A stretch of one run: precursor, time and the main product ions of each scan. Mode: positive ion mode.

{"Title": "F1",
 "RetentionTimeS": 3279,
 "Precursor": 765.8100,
 "msms": [[184.086, 715], [383.447, 1000], [384.437, 480], [526.453, 84], [580.676, 60], [586.755, 98], [604.797, 23], [623.528, 21], [624.646, 227], [625.713, 90], [667.536, 40], [722.645, 60], [747.802, 25]]}

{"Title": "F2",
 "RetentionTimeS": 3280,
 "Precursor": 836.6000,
 "msms": [[184.044, 781], [185.010, 180], [186.010, 59], [227.179, 493], [255.230, 668], [283.268, 832], [311.301, 1000], [651.597, 615], [678.648, 36], [738.771, 32], [749.690, 33], [777.712, 28], [818.657, 33], [819.788, 37]]}

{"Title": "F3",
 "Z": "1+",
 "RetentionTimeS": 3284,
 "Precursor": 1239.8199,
 "msms": [[310.878, 1000], [477.344, 464], [684.858, 658], [758.723, 723], [832.594, 594], [886.631, 594], [913.728, 683], [971.867, 650], [998.540, 426], [1062.943, 441], [1086.482, 721], [1114.805, 573], [1127.187, 457], [1222.030, 598]]}

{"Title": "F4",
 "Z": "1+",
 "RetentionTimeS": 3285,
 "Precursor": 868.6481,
 "msms": [[307.279, 1000], [611.616, 29], [613.602, 145], [627.722, 43], [683.724, 164], [727.667, 98], [808.675, 64], [809.675, 98], [810.780, 84], [819.767, 58], [832.813, 42], [836.605, 24], [850.793, 124], [851.806, 85]]}

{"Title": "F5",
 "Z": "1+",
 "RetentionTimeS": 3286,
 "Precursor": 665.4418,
 "msms": [[184.044, 127], [281.194, 221], [283.289, 108], [309.270, 294], [553.403, 127], [607.602, 238], [608.461, 256], [609.475, 1000], [629.792, 171], [630.718, 437], [633.721, 118], [646.724, 359], [647.631, 928], [648.678, 413]]}

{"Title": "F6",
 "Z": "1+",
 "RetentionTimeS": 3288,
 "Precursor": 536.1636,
 "msms": [[147.065, 33], [149.045, 531], [167.055, 139], [221.084, 111], [223.063, 103], [225.043, 38], [239.095, 66], [281.051, 652], [299.061, 1000], [326.965, 54], [341.017, 93], [344.976, 222], [359.028, 167], [415.036, 475]]}

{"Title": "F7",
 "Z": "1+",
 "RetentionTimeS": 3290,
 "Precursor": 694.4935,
 "msms": [[184.006, 1000], [184.989, 183], [185.991, 41], [570.567, 534], [579.643, 29], [581.289, 34], [607.559, 62], [634.710, 28], [637.294, 231], [638.450, 186], [659.756, 27], [675.678, 70], [676.709, 208], [677.605, 72]]}

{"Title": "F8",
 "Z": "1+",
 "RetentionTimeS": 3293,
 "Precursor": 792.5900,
 "msms": [[184.014, 583], [264.263, 48], [605.650, 27], [606.659, 35], [607.655, 190], [612.670, 109], [630.735, 33], [651.612, 1000], [652.533, 24]]}

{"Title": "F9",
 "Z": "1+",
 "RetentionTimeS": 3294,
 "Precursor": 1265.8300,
 "msms": [[309.319, 1000], [310.344, 258], [485.418, 84], [723.672, 129], [808.662, 85], [812.831, 103], [889.820, 84], [1050.930, 123], [1061.006, 85], [1062.836, 92], [1207.245, 114], [1208.818, 98], [1241.655, 109], [1248.179, 297]]}

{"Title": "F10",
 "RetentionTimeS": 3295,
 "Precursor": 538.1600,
 "msms": [[149.044, 763], [151.041, 231], [167.055, 203], [281.050, 552], [282.051, 258], [283.047, 632], [299.061, 882], [300.061, 420], [301.058, 1000], [346.973, 205], [361.025, 232], [416.035, 170], [417.034, 984], [505.104, 171]]}

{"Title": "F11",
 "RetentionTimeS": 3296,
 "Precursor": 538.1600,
 "msms": [[281.117, 85], [282.132, 57], [283.071, 111], [504.404, 31], [505.225, 379], [520.047, 54], [521.163, 1000], [521.804, 45]]}

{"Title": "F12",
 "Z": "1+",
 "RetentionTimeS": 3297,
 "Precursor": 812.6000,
 "msms": [[184.016, 1000], [185.009, 280], [186.044, 94], [207.909, 52], [605.692, 43], [627.617, 140], [714.714, 31], [725.628, 53], [753.659, 41], [769.672, 36]]}

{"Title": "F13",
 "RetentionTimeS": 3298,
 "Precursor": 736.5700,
 "msms": [[184.073, 1000], [185.076, 253], [186.077, 101], [736.573, 40]]}

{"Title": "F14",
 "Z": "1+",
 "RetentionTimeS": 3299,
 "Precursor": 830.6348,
 "msms": [[91.054, 37], [109.101, 31], [121.101, 30], [124.999, 74], [146.981, 643], [184.073, 1000], [246.088, 328], [247.092, 132], [248.092, 32], [295.260, 33], [341.303, 36], [371.350, 33], [625.518, 77], [647.499, 300]]}

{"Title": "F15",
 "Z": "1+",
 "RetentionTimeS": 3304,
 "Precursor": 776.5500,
 "msms": [[120.966, 80], [164.008, 110], [184.073, 1000], [185.076, 264], [186.077, 265], [187.081, 59], [292.300, 42], [293.302, 44], [385.272, 97], [386.276, 206], [387.279, 121], [391.279, 38], [613.516, 51], [635.499, 246]]}

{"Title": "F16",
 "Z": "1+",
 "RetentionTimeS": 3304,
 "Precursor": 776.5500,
 "msms": [[184.049, 111], [185.025, 49], [186.064, 38], [385.341, 179], [386.333, 342], [387.346, 225], [390.332, 714], [391.333, 1000], [392.318, 523], [591.610, 95], [635.620, 92], [733.589, 65], [757.712, 95], [758.685, 348]]}

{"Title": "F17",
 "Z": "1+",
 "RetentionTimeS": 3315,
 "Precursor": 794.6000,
 "msms": [[184.027, 1000], [185.015, 45], [611.601, 62], [653.621, 104], [735.578, 310]]}

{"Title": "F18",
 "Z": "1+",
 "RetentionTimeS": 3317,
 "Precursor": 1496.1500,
 "msms": [[734.749, 841], [735.724, 860], [736.674, 209], [748.737, 112], [749.727, 138], [760.742, 820], [761.718, 1000], [762.701, 277], [774.731, 107], [775.737, 149], [918.781, 61], [943.827, 49], [944.833, 62], [1436.236, 81]]}

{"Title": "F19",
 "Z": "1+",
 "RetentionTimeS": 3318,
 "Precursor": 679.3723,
 "msms": [[305.297, 69], [322.009, 146], [323.307, 360], [511.290, 35], [567.368, 287], [622.501, 42], [623.451, 1000], [660.973, 23], [661.773, 115], [662.440, 242]]}

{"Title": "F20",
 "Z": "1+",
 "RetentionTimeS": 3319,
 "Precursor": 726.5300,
 "msms": [[361.312, 212], [362.334, 328], [363.348, 189], [364.325, 747], [365.311, 1000], [366.314, 505], [585.630, 35], [601.605, 36], [602.627, 24], [608.798, 23], [666.654, 32], [667.584, 125], [707.666, 271], [708.650, 452]]}

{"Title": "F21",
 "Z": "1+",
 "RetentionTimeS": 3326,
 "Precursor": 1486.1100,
 "msms": [[690.840, 91], [718.763, 113], [726.741, 204], [732.705, 106], [744.744, 68], [760.701, 344], [761.745, 1000], [762.718, 459], [768.717, 277], [857.910, 105], [858.614, 72], [1125.583, 82], [1411.963, 75], [1468.339, 82]]}

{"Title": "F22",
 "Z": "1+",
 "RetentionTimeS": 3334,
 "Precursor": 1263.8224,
 "msms": [[394.449, 92], [663.663, 76], [761.953, 98], [861.084, 93], [970.887, 114], [971.953, 282], [972.958, 1000], [1204.263, 96], [1205.130, 77], [1215.138, 80], [1221.992, 122], [1228.030, 99], [1245.816, 135], [1247.093, 71]]}

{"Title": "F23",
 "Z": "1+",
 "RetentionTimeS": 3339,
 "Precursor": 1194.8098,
 "msms": [[563.333, 201], [619.423, 277], [675.460, 405], [729.366, 762], [731.558, 540], [784.067, 49], [785.328, 1000], [787.597, 108], [841.367, 900], [843.730, 104], [896.934, 150], [897.620, 332], [899.740, 117], [953.599, 151]]}

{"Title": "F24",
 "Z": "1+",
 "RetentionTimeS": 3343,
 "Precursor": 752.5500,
 "msms": [[361.240, 135], [362.342, 186], [363.272, 139], [364.266, 715], [365.283, 1000], [366.261, 490], [387.284, 232], [388.386, 442], [389.295, 438], [390.303, 542], [391.321, 760], [392.296, 445], [611.703, 178], [734.612, 978]]}

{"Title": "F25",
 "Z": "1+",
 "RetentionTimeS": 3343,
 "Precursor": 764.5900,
 "msms": [[125.000, 64], [127.004, 27], [184.073, 1000], [185.077, 416], [186.077, 421], [187.081, 92]]}

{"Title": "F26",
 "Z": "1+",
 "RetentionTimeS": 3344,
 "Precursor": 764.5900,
 "msms": [[184.009, 1000], [185.013, 462], [186.001, 431], [186.984, 84], [623.606, 59], [705.612, 32], [721.549, 38], [746.678, 38]]}

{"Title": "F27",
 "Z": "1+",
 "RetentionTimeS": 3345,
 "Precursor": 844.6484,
 "msms": [[184.094, 128], [262.064, 48], [478.472, 66], [505.457, 40], [588.511, 49], [658.778, 71], [659.717, 375], [661.689, 44], [703.672, 1000], [784.622, 153], [785.623, 637], [786.686, 207], [826.789, 171], [827.739, 60]]}

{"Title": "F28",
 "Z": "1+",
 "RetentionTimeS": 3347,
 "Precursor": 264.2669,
 "msms": [[132.134, 1000], [133.155, 764], [147.114, 32], [149.063, 31], [229.121, 40], [246.296, 73], [247.209, 136]]}

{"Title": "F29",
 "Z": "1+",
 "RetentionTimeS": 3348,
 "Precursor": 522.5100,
 "msms": [[252.268, 71], [253.271, 127], [254.275, 52], [256.262, 25], [257.267, 32], [264.268, 548], [265.271, 1000], [266.274, 486], [282.278, 149], [283.282, 247], [284.285, 109], [504.504, 48], [522.510, 90]]}

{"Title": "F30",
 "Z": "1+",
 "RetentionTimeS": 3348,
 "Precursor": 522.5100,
 "msms": [[256.257, 29], [257.278, 39], [264.282, 378], [265.271, 682], [266.281, 326], [282.288, 72], [283.302, 104], [284.312, 43], [491.598, 47], [492.577, 166], [502.701, 49], [503.663, 233], [504.592, 1000]]}

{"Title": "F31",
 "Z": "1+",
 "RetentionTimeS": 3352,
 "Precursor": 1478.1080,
 "msms": [[692.777, 27], [716.784, 56], [717.741, 78], [718.709, 1000], [732.782, 118], [760.703, 906], [761.742, 68], [762.748, 27], [774.775, 141], [901.663, 27], [943.791, 133], [1187.014, 59], [1295.341, 29], [1419.405, 77]]}

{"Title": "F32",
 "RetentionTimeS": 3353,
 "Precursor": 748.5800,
 "msms": [[184.059, 1000], [185.032, 41], [266.326, 23], [364.315, 590], [385.339, 233], [705.606, 32], [730.651, 130]]}

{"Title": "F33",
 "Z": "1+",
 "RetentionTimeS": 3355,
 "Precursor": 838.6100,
 "msms": [[184.029, 1000], [185.022, 241], [186.003, 110], [262.052, 75], [478.435, 30], [583.650, 21], [627.632, 128], [653.001, 45], [653.691, 844], [778.655, 27], [779.682, 36], [791.704, 26], [820.688, 46]]}

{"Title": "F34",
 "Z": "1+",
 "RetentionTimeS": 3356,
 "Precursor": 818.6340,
 "msms": [[184.017, 606], [255.272, 178], [283.276, 76], [309.350, 139], [381.740, 48], [633.855, 133], [675.955, 27], [676.645, 32], [677.614, 702], [690.040, 39], [759.627, 257], [760.772, 1000], [761.851, 26], [789.058, 33]]}

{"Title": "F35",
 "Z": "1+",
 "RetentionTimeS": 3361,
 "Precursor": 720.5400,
 "msms": [[184.069, 365], [185.070, 49], [577.650, 133], [578.670, 261], [579.642, 1000], [580.581, 21], [702.658, 21]]}

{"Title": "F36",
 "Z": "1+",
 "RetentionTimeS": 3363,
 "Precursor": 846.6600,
 "msms": [[184.102, 63], [256.144, 48], [309.384, 50], [562.280, 48], [564.274, 39], [591.618, 1000], [627.636, 64], [661.698, 543], [663.641, 79], [705.719, 240], [761.788, 79], [787.494, 481], [788.792, 141], [828.829, 143]]}

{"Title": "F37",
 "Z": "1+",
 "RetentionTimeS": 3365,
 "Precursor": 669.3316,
 "msms": [[295.295, 1000], [340.005, 296], [650.899, 75], [652.275, 936]]}

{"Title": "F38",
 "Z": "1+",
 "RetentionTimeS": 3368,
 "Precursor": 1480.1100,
 "msms": [[577.738, 611], [718.755, 693], [719.686, 482], [720.680, 513], [732.802, 109], [733.765, 87], [734.720, 244], [746.717, 119], [760.721, 777], [761.734, 929], [762.776, 1000], [774.887, 141], [943.810, 86], [1420.496, 186]]}

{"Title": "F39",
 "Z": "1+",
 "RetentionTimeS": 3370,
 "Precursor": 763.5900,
 "msms": [[184.091, 1000], [185.074, 386], [186.099, 241], [187.092, 20], [378.364, 44], [379.417, 43], [745.774, 32]]}

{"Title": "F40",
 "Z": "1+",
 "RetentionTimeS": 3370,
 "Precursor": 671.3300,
 "msms": [[277.287, 81], [278.344, 26], [295.288, 643], [296.323, 197], [297.316, 290], [340.054, 110], [340.998, 81], [342.064, 182], [540.740, 54], [652.643, 113], [653.735, 249], [654.487, 1000]]}

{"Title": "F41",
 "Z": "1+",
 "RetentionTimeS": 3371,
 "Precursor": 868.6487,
 "msms": [[307.375, 99], [479.522, 80], [504.461, 189], [586.452, 110], [612.711, 180], [613.766, 258], [683.663, 1000], [727.792, 135], [808.790, 166], [809.608, 115], [810.775, 323], [836.815, 125], [850.699, 321], [851.893, 171]]}

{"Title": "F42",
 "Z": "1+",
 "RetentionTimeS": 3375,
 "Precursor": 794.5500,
 "msms": [[184.031, 160], [651.733, 34], [652.998, 107], [653.651, 1000], [654.699, 27]]}

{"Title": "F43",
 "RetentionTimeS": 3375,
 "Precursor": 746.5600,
 "msms": [[184.061, 979], [185.049, 35], [577.613, 41], [603.657, 94], [604.712, 172], [605.634, 1000], [606.318, 45], [703.584, 40], [728.800, 37]]}

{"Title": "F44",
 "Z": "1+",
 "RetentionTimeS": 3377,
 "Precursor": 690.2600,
 "msms": [[184.067, 345], [325.282, 234], [326.286, 210], [339.336, 212], [340.291, 294], [350.256, 1000], [351.285, 961], [364.274, 883], [365.291, 936], [549.610, 713], [633.553, 499], [634.550, 213], [671.673, 895], [672.675, 500]]}

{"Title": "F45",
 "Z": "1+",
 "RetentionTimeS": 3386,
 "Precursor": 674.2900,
 "msms": [[296.371, 48], [311.361, 135], [336.320, 46], [364.292, 293], [392.463, 69], [556.753, 85], [613.746, 49], [614.663, 93], [627.543, 48], [637.787, 47], [638.875, 92], [641.101, 115], [655.792, 416], [656.891, 1000]]}

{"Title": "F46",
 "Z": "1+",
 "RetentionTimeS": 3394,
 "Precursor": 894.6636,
 "msms": [[97.100, 39], [106.902, 40], [158.117, 56], [184.073, 1000], [185.077, 85], [186.076, 69], [309.282, 61], [338.063, 44], [418.660, 36], [585.060, 39], [591.532, 283], [591.658, 39], [649.507, 54], [711.424, 103]]}

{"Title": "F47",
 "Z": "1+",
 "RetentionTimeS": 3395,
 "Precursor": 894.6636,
 "msms": [[591.718, 280], [605.782, 141], [639.710, 632], [709.809, 592], [753.789, 396], [762.758, 243], [763.734, 793], [773.759, 169], [782.778, 127], [810.681, 295], [835.764, 121], [836.790, 455], [858.820, 198], [876.798, 1000]]}

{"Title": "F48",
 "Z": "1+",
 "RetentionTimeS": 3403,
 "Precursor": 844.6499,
 "msms": [[106.903, 68], [184.073, 1000], [185.075, 66], [205.226, 61], [281.247, 222], [283.262, 265], [307.262, 93], [309.276, 173], [529.082, 59], [603.521, 66], [685.169, 60], [704.097, 60], [752.633, 60], [806.640, 65]]}

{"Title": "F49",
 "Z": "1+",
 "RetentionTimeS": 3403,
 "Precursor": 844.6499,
 "msms": [[184.111, 125], [281.253, 206], [283.333, 115], [307.350, 82], [309.385, 149], [589.634, 157], [659.725, 789], [703.719, 474], [746.582, 59], [785.792, 201], [786.745, 1000], [812.807, 64], [826.780, 222], [827.753, 76]]}

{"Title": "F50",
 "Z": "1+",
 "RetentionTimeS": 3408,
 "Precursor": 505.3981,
 "msms": [[151.143, 120], [266.314, 1000], [267.336, 425], [281.207, 110], [337.412, 132], [393.427, 454], [445.525, 135], [446.500, 119], [447.528, 123], [449.409, 142], [469.491, 264], [473.367, 168], [486.861, 189], [488.481, 240]]}

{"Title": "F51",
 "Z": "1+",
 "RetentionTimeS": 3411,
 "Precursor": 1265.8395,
 "msms": [[664.768, 343], [717.582, 312], [746.475, 348], [795.940, 710], [814.939, 375], [958.385, 690], [959.106, 525], [994.770, 365], [1064.331, 401], [1111.017, 350], [1145.955, 539], [1206.209, 744], [1234.148, 375], [1248.056, 1000]]}

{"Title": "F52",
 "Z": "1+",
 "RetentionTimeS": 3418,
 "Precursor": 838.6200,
 "msms": [[184.070, 1000], [185.049, 274], [186.048, 83], [311.344, 23], [653.695, 112]]}

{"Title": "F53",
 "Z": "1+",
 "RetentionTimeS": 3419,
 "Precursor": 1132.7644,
 "msms": [[271.209, 264], [272.210, 170], [309.296, 1000], [505.362, 280], [528.359, 293], [846.753, 255], [992.826, 195], [993.996, 181], [1024.886, 284], [1074.571, 566], [1101.078, 246], [1114.985, 928], [1116.068, 314], [1123.681, 353]]}

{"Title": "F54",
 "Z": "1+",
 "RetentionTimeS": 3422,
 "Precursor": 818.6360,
 "msms": [[184.045, 676], [184.817, 27], [550.557, 100], [552.503, 26], [563.544, 56], [632.898, 46], [633.725, 1000], [677.711, 519], [759.682, 195], [760.767, 71], [774.679, 34], [775.663, 336], [800.821, 126], [801.822, 32]]}

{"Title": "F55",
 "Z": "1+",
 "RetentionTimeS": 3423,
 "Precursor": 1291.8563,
 "msms": [[536.455, 24], [660.948, 24], [997.338, 43], [998.094, 98], [999.105, 521], [999.928, 726], [1000.890, 1000], [1002.025, 27], [1075.821, 26], [1239.672, 33], [1247.980, 42], [1257.044, 27], [1259.925, 27], [1273.947, 169]]}

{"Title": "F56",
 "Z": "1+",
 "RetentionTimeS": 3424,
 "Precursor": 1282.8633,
 "msms": [[432.935, 154], [528.573, 189], [576.047, 145], [587.438, 180], [635.695, 145], [785.770, 132], [810.789, 149], [857.996, 135], [884.996, 303], [998.657, 139], [1225.226, 235], [1251.217, 129], [1253.150, 124], [1265.099, 1000]]}

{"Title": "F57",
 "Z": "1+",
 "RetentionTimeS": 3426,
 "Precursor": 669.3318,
 "msms": [[277.248, 94], [283.247, 51], [284.274, 57], [295.287, 802], [309.347, 23], [310.287, 50], [311.286, 48], [340.018, 271], [482.547, 24], [552.593, 40], [611.631, 23], [613.569, 61], [650.719, 177], [652.177, 1000]]}

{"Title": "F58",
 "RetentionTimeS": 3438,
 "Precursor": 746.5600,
 "msms": [[184.096, 1000], [185.087, 116], [186.085, 21], [505.440, 27], [603.699, 56], [604.696, 112], [605.696, 565], [703.656, 22], [728.745, 28]]}

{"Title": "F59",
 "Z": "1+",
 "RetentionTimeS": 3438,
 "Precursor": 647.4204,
 "msms": [[479.233, 105], [535.293, 628], [535.369, 54], [591.358, 1000], [647.421, 710]]}

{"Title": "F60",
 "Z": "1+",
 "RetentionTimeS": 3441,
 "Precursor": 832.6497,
 "msms": [[124.999, 21], [146.981, 220], [184.073, 1000], [246.088, 83], [341.304, 35], [355.068, 39], [627.531, 67], [649.513, 450], [773.503, 80]]}

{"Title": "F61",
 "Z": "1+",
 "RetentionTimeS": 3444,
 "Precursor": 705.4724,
 "msms": [[184.092, 1000], [185.070, 90], [227.201, 85], [311.305, 95], [364.334, 143], [365.353, 261], [366.337, 166], [391.366, 98], [563.776, 90], [564.625, 128], [647.646, 141], [649.585, 120], [686.730, 282], [687.720, 401]]}

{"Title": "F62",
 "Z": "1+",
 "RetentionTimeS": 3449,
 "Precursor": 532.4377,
 "msms": [[222.183, 36], [332.378, 35], [345.311, 32], [346.362, 60], [406.408, 43], [420.462, 39], [458.557, 29], [473.519, 30], [474.567, 80], [476.464, 54], [496.461, 30], [497.466, 51], [513.610, 89], [515.512, 1000]]}

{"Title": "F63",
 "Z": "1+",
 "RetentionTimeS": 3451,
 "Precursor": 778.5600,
 "msms": [[184.048, 109], [185.075, 40], [186.097, 40], [385.326, 216], [386.344, 341], [387.309, 222], [389.361, 222], [390.331, 528], [392.338, 723], [393.344, 1000], [394.337, 508], [637.725, 55], [759.689, 129], [760.674, 508]]}

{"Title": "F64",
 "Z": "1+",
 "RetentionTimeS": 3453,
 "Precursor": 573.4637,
 "msms": [[205.223, 59], [233.196, 278], [234.144, 74], [299.304, 89], [383.433, 58], [384.456, 70], [499.602, 74], [503.657, 54], [515.623, 225], [517.570, 113], [537.661, 57], [554.623, 271], [555.652, 1000], [556.568, 198]]}

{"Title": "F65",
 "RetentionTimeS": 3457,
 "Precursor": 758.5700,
 "msms": [[184.102, 309], [281.087, 20], [294.360, 202], [617.666, 1000], [618.445, 44], [699.610, 39]]}

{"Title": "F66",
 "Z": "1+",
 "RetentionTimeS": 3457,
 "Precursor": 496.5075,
 "msms": [[123.095, 51], [167.117, 61], [191.118, 32], [403.448, 24], [440.289, 36], [443.516, 95], [450.492, 26], [461.524, 1000], [477.678, 23], [478.543, 315], [479.507, 425]]}

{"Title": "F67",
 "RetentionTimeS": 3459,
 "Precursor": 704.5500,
 "msms": [[184.073, 793], [185.077, 43], [267.288, 30], [313.273, 89], [314.276, 132], [315.278, 82], [339.288, 624], [340.292, 1000], [341.294, 687], [364.260, 102], [365.263, 159], [366.266, 95], [563.537, 26], [686.538, 23]]}

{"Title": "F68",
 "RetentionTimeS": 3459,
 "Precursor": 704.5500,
 "msms": [[184.049, 59], [314.327, 30], [339.316, 164], [340.322, 275], [341.301, 178], [364.302, 718], [365.295, 1000], [366.279, 579], [390.343, 68], [391.314, 162], [392.315, 105], [563.632, 165], [685.714, 33], [686.656, 331]]}

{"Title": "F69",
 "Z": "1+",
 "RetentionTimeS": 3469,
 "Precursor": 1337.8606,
 "msms": [[615.538, 476], [770.889, 290], [771.960, 283], [812.924, 331], [898.761, 289], [924.052, 291], [970.998, 761], [971.815, 299], [1097.826, 366], [1098.854, 399], [1134.868, 804], [1264.338, 646], [1302.717, 397], [1320.040, 1000]]}

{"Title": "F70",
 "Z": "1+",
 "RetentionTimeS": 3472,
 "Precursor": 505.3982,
 "msms": [[123.083, 81], [137.178, 58], [151.098, 50], [179.217, 50], [235.190, 48], [281.285, 64], [295.313, 61], [379.444, 65], [407.416, 49], [421.447, 71], [447.532, 63], [469.525, 54], [477.654, 55], [487.564, 1000]]}

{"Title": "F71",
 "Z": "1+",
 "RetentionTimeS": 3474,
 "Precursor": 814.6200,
 "msms": [[184.021, 1000], [185.003, 263], [186.007, 95], [629.651, 114], [634.799, 32], [673.671, 33], [755.625, 54], [771.641, 189], [796.764, 27]]}

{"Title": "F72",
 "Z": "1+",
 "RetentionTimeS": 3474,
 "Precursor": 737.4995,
 "msms": [[116.107, 52], [123.117, 169], [146.981, 78], [184.073, 446], [185.077, 143], [186.077, 110], [295.318, 29], [311.293, 69], [368.352, 1000], [394.368, 44], [591.534, 58], [613.513, 38], [690.571, 21]]}

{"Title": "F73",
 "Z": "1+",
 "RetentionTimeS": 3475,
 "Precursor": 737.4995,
 "msms": [[184.064, 151], [185.101, 52], [186.167, 40], [368.422, 1000], [450.478, 43], [568.539, 29], [613.677, 271], [639.719, 34], [679.717, 41], [690.755, 77], [702.747, 40], [718.804, 47], [719.837, 126], [720.736, 83]]}

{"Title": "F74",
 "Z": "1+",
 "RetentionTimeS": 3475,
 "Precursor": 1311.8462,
 "msms": [[309.337, 739], [553.545, 390], [744.740, 686], [746.806, 792], [760.741, 998], [916.793, 401], [918.823, 439], [940.817, 388], [999.049, 517], [1055.750, 371], [1123.814, 470], [1236.084, 429], [1280.123, 381], [1294.063, 1000]]}

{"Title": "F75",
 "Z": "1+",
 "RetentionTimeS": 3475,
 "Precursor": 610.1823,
 "msms": [[149.045, 489], [167.055, 135], [221.084, 509], [225.043, 80], [239.095, 308], [266.999, 150], [281.051, 294], [283.263, 56], [285.009, 1000], [299.061, 481], [344.976, 170], [355.070, 702], [400.984, 273], [418.995, 175]]}

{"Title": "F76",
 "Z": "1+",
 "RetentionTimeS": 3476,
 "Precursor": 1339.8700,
 "msms": [[567.022, 252], [712.706, 240], [713.375, 188], [774.869, 1000], [800.725, 308], [960.906, 185], [1025.567, 176], [1083.870, 316], [1154.179, 263], [1266.588, 362], [1280.103, 228], [1302.511, 230], [1321.225, 193], [1322.150, 680]]}

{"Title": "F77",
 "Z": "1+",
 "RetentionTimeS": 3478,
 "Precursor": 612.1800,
 "msms": [[149.045, 300], [221.084, 346], [239.094, 207], [281.050, 142], [285.009, 352], [286.009, 151], [287.006, 254], [299.061, 223], [301.058, 177], [355.069, 641], [356.070, 439], [357.067, 1000], [402.982, 171], [417.033, 125]]}

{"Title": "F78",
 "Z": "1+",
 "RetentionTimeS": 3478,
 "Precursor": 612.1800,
 "msms": [[221.038, 43], [223.019, 20], [281.058, 47], [282.010, 30], [283.064, 48], [355.062, 650], [356.096, 488], [357.086, 1000], [357.931, 27], [371.113, 34], [372.094, 26], [373.084, 51], [579.184, 88], [595.177, 41]]}

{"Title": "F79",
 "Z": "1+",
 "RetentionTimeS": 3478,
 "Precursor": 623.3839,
 "msms": [[399.134, 33], [455.197, 247], [511.260, 1000], [567.322, 275], [623.384, 28]]}

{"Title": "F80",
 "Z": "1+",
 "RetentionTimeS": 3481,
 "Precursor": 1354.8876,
 "msms": [[551.388, 253], [573.443, 249], [608.963, 305], [712.905, 275], [744.550, 438], [746.655, 421], [774.706, 236], [787.797, 869], [986.072, 294], [1047.897, 276], [1152.106, 308], [1336.633, 516], [1337.331, 1000], [1338.281, 403]]}

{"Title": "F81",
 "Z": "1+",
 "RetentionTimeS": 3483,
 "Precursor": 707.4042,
 "msms": [[184.038, 182], [322.023, 302], [333.354, 261], [351.351, 1000], [352.189, 20], [564.649, 24], [565.632, 115], [566.642, 55], [609.746, 22], [688.684, 59], [689.792, 155], [690.480, 447]]}

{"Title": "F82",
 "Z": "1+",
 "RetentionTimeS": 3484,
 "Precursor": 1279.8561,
 "msms": [[481.534, 451], [597.673, 524], [614.188, 505], [630.605, 502], [689.871, 448], [956.077, 415], [1117.950, 408], [1126.161, 505], [1142.115, 541], [1190.000, 620], [1240.475, 507], [1244.393, 470], [1245.171, 533], [1262.292, 1000]]}

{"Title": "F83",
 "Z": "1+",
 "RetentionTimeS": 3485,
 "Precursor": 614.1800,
 "msms": [[149.045, 292], [221.084, 230], [223.080, 275], [239.094, 139], [241.091, 157], [285.008, 150], [286.009, 152], [287.006, 401], [301.058, 252], [355.069, 218], [356.069, 273], [357.066, 1000], [358.067, 439], [359.064, 622]]}

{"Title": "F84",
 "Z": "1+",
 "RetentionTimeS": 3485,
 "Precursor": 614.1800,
 "msms": [[221.126, 40], [223.113, 41], [283.081, 53], [355.144, 196], [356.154, 312], [357.143, 1000], [358.120, 560], [359.113, 576], [373.171, 54], [374.158, 37], [375.111, 39], [581.216, 93], [596.573, 46], [597.279, 56]]}

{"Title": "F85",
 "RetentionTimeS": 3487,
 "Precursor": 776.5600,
 "msms": [[184.033, 122], [185.045, 32], [385.317, 350], [392.324, 1000], [393.183, 24], [635.628, 21], [732.620, 52], [733.591, 27], [758.644, 177]]}

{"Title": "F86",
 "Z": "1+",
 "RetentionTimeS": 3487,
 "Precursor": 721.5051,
 "msms": [[184.021, 1000], [185.008, 200], [186.014, 22], [580.719, 37], [581.690, 27], [598.637, 49], [607.599, 33], [663.494, 337], [704.824, 30], [705.704, 41]]}

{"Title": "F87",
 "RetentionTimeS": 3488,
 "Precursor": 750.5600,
 "msms": [[184.017, 250], [185.016, 82], [359.281, 115], [361.351, 180], [364.301, 646], [387.342, 284], [390.328, 491], [392.339, 472], [412.340, 89], [609.711, 156], [663.509, 269], [707.597, 1000], [708.567, 120], [732.657, 400]]}

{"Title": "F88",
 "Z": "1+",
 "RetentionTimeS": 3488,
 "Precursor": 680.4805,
 "msms": [[297.303, 187], [309.338, 265], [310.243, 58], [539.690, 86], [568.527, 73], [620.784, 96], [621.824, 65], [622.787, 87], [623.659, 216], [624.543, 858], [645.649, 64], [661.764, 128], [662.709, 476], [663.618, 1000]]}

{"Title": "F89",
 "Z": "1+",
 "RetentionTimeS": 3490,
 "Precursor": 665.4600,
 "msms": [[552.444, 68], [553.420, 136], [608.537, 259], [609.481, 1000], [610.453, 24]]}

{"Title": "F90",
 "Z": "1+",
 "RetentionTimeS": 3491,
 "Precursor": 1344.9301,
 "msms": [[643.685, 244], [752.598, 334], [761.748, 1000], [763.705, 220], [926.870, 95], [927.667, 112], [980.896, 277], [1018.839, 268], [1083.958, 378], [1100.549, 342], [1269.356, 304], [1292.028, 182], [1327.103, 383], [1328.226, 474]]}

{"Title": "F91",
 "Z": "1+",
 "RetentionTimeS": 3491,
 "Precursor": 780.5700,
 "msms": [[387.388, 192], [388.381, 334], [389.388, 227], [390.390, 109], [391.385, 121], [392.394, 628], [393.391, 815], [394.369, 374], [637.781, 39], [638.695, 152], [639.725, 1000], [721.713, 45], [761.750, 88], [762.739, 313]]}

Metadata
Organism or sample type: Homo sapiens
MS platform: LTQ Orbitrap Velos
Study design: Lipidomics of primary human lung fibroblasts infected with recombinant MERS coronavirus (icMERS-CoV) or mock-infected, sampled over a 0 to 48 h time course. The design aims to capture host lipid responses to infection.
Time: 0 h
Method: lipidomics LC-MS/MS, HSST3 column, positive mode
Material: primary lung fibroblasts
Treatment: mock infection (control)
Title: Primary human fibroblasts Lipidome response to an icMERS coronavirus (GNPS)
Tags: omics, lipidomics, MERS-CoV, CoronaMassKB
